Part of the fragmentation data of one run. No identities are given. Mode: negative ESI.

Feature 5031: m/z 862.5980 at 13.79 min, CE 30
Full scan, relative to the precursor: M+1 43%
61.9866(51)
78.9573(52)
152.9955(52)
168.0423(57)
229.1967(72)
255.2334(57)
281.2490(212)
283.2397(515)
283.2664(162)
311.2248(148)
327.2339(999)
328.2365(71)
339.2008(192)
474.3389(154)
492.3471(468)
493.3504(62)

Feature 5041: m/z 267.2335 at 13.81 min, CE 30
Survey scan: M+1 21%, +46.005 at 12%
223.0282(120)
251.0357(18)
251.0601(388)
252.0612(61)
267.2334(999)

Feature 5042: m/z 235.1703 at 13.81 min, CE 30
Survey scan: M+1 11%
72.9696(6)
83.9730(5)
104.0524(6)
153.0366(7)
199.8515(7)
216.9118(8)
235.1703(999)

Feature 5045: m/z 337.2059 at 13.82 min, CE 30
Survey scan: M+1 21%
96.9583(106)
115.8677(25)
292.7451(26)
337.2061(999)

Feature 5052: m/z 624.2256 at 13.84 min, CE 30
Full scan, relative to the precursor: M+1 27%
78.9575(298)
115.9197(80)
141.9591(210)
150.9792(63)
152.9948(693)
179.8919(123)
180.8996(102)
196.8944(999)
197.8951(58)
235.9178(95)
236.9263(87)
277.9544(96)
283.2661(179)
503.1875(92)
520.1888(94)
544.2194(54)

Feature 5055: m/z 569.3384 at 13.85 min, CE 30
224.0694(131)
283.2651(999)
284.2684(353)
391.2354(342)
392.2370(48)
508.3413(88)
509.3453(54)

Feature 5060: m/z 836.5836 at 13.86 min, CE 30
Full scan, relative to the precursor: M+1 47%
59.0123(62)
78.9575(51)
152.9949(69)
168.0422(43)
229.1962(148)
283.2426(692)
284.2433(55)
303.2338(62)
327.2338(999)
328.2373(100)
377.2470(55)
448.3208(174)
466.3316(533)
467.3348(62)

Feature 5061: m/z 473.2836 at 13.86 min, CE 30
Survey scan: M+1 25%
61.9868(8)
341.0735(7)
473.2839(999)

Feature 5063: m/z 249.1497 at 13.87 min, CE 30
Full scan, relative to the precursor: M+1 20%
125.9274(19)
219.1384(13)
231.1385(25)
249.1499(999)

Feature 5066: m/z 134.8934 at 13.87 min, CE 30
92.0241(42)
99.9244(15)
107.0348(7)
134.8935(999)

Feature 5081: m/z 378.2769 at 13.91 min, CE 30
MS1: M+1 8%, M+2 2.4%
61.0255(82)
148.1800(73)
167.1078(80)
239.0657(79)
275.1519(124)
333.2282(999)

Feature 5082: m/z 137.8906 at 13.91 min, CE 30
65.9969(107)
93.0331(360)
94.0284(87)
94.0363(43)
95.0235(41)
99.9243(134)
109.0030(570)
110.0061(58)
111.0185(55)
123.0311(55)
137.8906(999)

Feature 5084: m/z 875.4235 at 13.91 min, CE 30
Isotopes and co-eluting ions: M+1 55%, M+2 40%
473.2836(999)
474.2875(127)

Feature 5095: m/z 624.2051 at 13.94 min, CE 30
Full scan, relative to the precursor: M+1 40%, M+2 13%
78.9576(454)
114.9477(45)
115.9193(101)
116.9271(55)
141.9592(282)
152.9949(981)
179.8922(196)
180.8993(128)
196.8944(999)
197.8952(54)
205.9312(47)
235.9181(171)
236.9258(59)
279.9703(52)
283.2654(144)
339.3277(96)
503.1894(45)
520.1884(91)
544.2144(41)

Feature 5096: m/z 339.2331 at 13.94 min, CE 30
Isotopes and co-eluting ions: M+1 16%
163.1119(829)
293.1620(35)
339.2341(999)

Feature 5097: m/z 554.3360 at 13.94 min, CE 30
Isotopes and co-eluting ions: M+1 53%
61.9869(999)
168.0423(48)
269.2493(359)
494.3667(335)

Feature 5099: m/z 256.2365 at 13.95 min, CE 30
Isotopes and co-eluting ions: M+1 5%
59.0120(29)
116.9267(29)
211.2055(10)
256.2367(999)

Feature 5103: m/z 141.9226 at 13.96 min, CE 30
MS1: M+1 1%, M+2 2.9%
99.9244(999)
100.9245(81)
109.9326(145)
141.9227(140)

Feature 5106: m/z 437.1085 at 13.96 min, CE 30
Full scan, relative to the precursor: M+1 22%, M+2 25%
78.9576(261)
140.0103(108)
152.9948(999)
196.0370(195)
239.2385(59)
255.2332(59)
269.0342(537)

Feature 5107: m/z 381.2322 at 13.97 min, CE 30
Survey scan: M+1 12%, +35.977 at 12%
96.9587(74)
247.7220(6)
335.2263(13)
381.2328(999)

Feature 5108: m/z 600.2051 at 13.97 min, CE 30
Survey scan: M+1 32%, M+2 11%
78.9575(291)
115.9193(80)
116.9270(116)
140.0105(46)
141.9590(192)
150.9787(49)
152.9948(999)
171.0059(45)
179.8913(171)
180.8998(64)
196.8944(255)
205.9311(86)
222.9334(58)
235.9180(113)
236.9249(42)
241.0118(161)
277.9532(53)
279.9685(93)
283.2648(314)
284.2683(97)
303.2334(186)
315.0487(77)

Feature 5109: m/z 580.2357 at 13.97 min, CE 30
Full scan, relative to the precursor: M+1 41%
61.9866(82)
78.9575(999)
115.9195(42)
116.9268(149)
141.9591(212)
152.9948(890)
179.8914(98)
187.0961(87)
196.8947(264)
205.9296(45)
235.9193(42)
255.2330(271)
256.2367(51)
283.2650(327)
295.2649(125)
520.1905(44)
533.1370(84)
534.1422(41)

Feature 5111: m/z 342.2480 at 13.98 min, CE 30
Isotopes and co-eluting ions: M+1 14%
75.0188(151)
79.0297(190)
94.9787(999)
255.2318(337)
323.2073(266)
324.2052(293)
325.2238(262)

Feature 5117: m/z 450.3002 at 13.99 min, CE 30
78.9575(286)
140.0106(346)
152.9944(58)
196.0375(693)
253.2175(290)
253.2542(257)
269.0341(277)
270.0353(351)
271.0323(999)
272.0336(590)
273.0279(119)
289.0438(55)
389.2477(88)
450.3003(776)

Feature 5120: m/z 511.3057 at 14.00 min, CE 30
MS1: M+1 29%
152.9948(96)
283.2650(999)
284.2685(132)
465.0978(126)

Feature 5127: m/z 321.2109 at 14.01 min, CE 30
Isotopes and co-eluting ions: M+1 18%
54.0443(158)
58.9663(140)
84.0161(158)
321.2105(999)

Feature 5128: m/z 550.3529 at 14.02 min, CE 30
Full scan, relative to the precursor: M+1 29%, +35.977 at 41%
55.9986(666)
104.9723(999)
143.8879(800)
243.0813(809)
250.8732(868)
401.8619(950)

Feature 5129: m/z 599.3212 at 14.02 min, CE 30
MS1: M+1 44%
50.4555(840)
54.0307(771)
70.7192(919)
79.3641(854)
129.3365(936)
237.9233(999)
553.7371(976)

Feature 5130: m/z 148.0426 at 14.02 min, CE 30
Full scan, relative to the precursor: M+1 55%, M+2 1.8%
51.0174(560)
57.2610(671)
61.7029(680)
66.8619(679)
70.6613(704)
80.6158(717)
86.9145(879)
97.6341(999)
97.7869(665)
122.4766(856)

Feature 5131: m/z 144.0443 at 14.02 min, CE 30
69.2294(948)
75.6481(969)
96.0013(992)
115.5398(999)

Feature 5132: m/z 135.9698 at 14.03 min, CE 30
52.3379(833)
53.7013(817)
56.7354(778)
62.8945(729)
66.3586(837)
71.3552(840)
75.6014(787)
82.2162(879)
96.9786(948)
120.3238(999)
121.2697(879)
132.0578(991)

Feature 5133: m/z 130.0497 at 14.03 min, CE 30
57.2769(847)
61.7821(726)
93.6774(999)
109.4998(912)

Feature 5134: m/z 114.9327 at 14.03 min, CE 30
59.3238(818)
93.5223(999)
96.4768(897)

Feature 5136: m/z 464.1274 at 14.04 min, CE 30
56.6707(212)
61.7296(198)
85.4587(218)
87.3568(224)
88.5517(277)
92.6696(777)
92.6760(999)
299.6092(279)
374.6136(245)
377.4044(263)

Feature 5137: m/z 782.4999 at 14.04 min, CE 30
80.0794(728)
88.0485(735)
460.0858(789)
471.0880(858)
483.2964(999)
537.9708(859)

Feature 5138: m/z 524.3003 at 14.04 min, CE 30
127.0218(999)
148.1902(746)
196.8191(850)
448.5197(968)

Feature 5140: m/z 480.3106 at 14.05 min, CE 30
55.2109(440)
58.9650(386)
59.1604(387)
65.6670(359)
89.2704(422)
92.6698(896)
92.6757(999)
111.0573(446)
154.2235(410)
212.3754(454)
216.8413(443)

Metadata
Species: Mus musculus
Acquired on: Thermo Q Exactive Orbitrap
Time: day 21 after surgery
Method: negative mode
Treatment: unilateral ischemia-reperfusion (UIR)
Material: kidney
Strain: C57BL/6
Sample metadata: fg-4592(10 mg/kg): 10
Project: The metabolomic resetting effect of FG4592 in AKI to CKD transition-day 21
